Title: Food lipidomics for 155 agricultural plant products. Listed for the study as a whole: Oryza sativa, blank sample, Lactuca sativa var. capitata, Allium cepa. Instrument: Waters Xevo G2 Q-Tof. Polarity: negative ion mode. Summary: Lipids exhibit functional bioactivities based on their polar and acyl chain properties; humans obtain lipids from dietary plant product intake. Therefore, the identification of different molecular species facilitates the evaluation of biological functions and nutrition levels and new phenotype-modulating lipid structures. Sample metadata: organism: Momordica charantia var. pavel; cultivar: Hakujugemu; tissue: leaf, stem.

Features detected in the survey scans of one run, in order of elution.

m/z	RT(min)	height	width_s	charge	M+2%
123.0596	2.38	2.0e2	3	-	-
142.8792	2.38	2.2e2	2	-	-
182.8375	2.39	2.2e2	4	-	-
136.0544	2.39	3.2e2	3	-	-
695.4696	2.39	2.8e2	2	-	-
162.8394	2.40	3.1e2	1	-	-
148.0469	2.40	2.6e2	2	-	-
766.4380	2.41	2.8e2	4	-	-
144.8806	2.41	2.3e2	2	-	-
299.2042	2.41	2.3e2	3	-	-
200.8585	2.41	2.3e2	4	-	-
101.9321	2.41	2.8e2	4	-	-
670.4467	2.42	4.9e2	1	-	-
318.7160	2.42	2.7e2	3	-	-
159.9793	2.42	2.3e2	3	-	-
144.9191	2.42	3.3e2	3	-	-
121.0391	2.42	2.1e2	3	-	-
671.4698	2.43	3.4e2	2	-	-
637.3854	2.43	2.2e2	2	-	-
663.4129	2.44	2.2e2	3	-	-
255.8233	2.44	6.6e2	1	-	-
799.4888	2.44	2.5e2	3	-	-
670.4617	2.45	3.2e2	3	-	-
162.8416	2.45	2.8e2	3	-	-
221.8436	2.45	6.2e2	5	-	-
144.8787	2.45	2.3e2	2	-	-
245.8924	2.45	3.4e2	3	-	-
662.4134	2.45	2.7e2	4	-	-
144.9241	2.45	2.1e2	3	-	-
610.3696	2.46	4.5e2	2	-	-
162.8374	2.46	4.7e2	2	-	-
869.4908	2.46	2.6e2	3	-	-
315.8355	2.46	2.4e2	1	-	-
200.8559	2.46	2.2e2	1	-	-
299.8616	2.47	2.2e2	3	-	-
870.5065	2.47	2.8e2	1	-	-
121.0401	2.47	2.7e2	2	-	-
568.3672	2.47	2.0e2	2	-	-
199.8062	2.48	6.6e2	3	-	-
255.8232	2.48	6.3e2	2	-	-
144.8836	2.48	3.8e2	4	-	-
107.0238	2.48	3.9e2	2	-	-
671.4805	2.48	3.8e2	2	-	-
695.4624	2.48	3.1e2	2	-	-
259.8159	2.48	2.2e2	2	-	-
637.4297	2.49	4.2e2	2	-	-
671.4639	2.50	5.6e2	6	-	-
144.8783	2.50	3.6e2	2	-	-
223.8377	2.50	2.3e2	4	-	-
160.8441	2.50	2.3e2	2	-	-
199.8035	2.51	4.0e2	2	-	-
101.9357	2.51	2.6e2	3	-	-
134.0360	2.51	2.2e2	1	-	-
670.4579	2.51	3.3e2	2	-	-
162.8433	2.51	2.7e2	4	-	-
220.8445	2.51	2.5e2	1	-	-
746.4587	2.52	7.4e2	2	-	-
691.4403	2.52	5.6e2	3	1	-
322.7130	2.52	3.8e2	3	-	-
851.5061	2.52	3.4e2	2	1	-
653.4089	2.52	2.2e2	2	-	-
142.8818	2.52	2.2e2	1	-	-
762.2583	2.52	2.0e2	3	-	-
610.3767	2.53	2.4e2	4	-	-
869.5258	2.53	4.2e2	2	1	-
746.4720	2.54	6.2e2	2	-	-
696.4618	2.54	2.5e2	1	-	-
123.0567	2.55	2.4e2	3	-	-
199.8044	2.55	4.7e2	2	-	-
841.4764	2.55	2.4e2	2	-	-
671.4778	2.55	4.7e2	2	-	-
646.4235	2.56	7.1e2	5	-	-
693.4522	2.56	4.2e2	3	-	-
162.8363	2.56	3.8e2	3	-	-
681.4356	2.56	2.6e2	3	-	-
255.8235	2.56	4.5e2	5	-	-
322.7160	2.56	3.1e2	1	-	-
637.3793	2.57	3.6e2	2	-	-
107.0229	2.57	3.2e2	1	-	-
259.8194	2.57	3.2e2	3	-	-
137.0399	2.57	2.4e2	2	-	-
134.0362	2.57	2.2e2	2	-	-
851.5130	2.57	2.7e2	2	-	-
661.4022	2.57	2.4e2	3	-	-
159.9776	2.58	2.0e2	3	-	-
653.3889	2.58	2.1e2	3	-	-
872.5229	2.58	2.4e2	2	-	-
647.4161	2.58	2.4e2	4	-	-
691.4331	2.59	7.5e2	3	-	-
662.3984	2.59	4.0e2	2	-	-
695.4786	2.59	2.8e2	7	-	-
119.0247	2.59	2.1e2	2	-	-
142.8828	2.59	2.0e2	4	-	-
122.0368	2.60	2.1e2	1	-	-
851.5269	2.61	7.2e2	3	-	-
762.2500	2.61	4.0e2	2	-	-
845.4706	2.61	2.6e2	3	-	-
217.8479	2.61	2.2e2	2	-	-
902.5530	2.61	2.1e2	2	-	-
634.4073	2.62	6.4e2	4	-	-
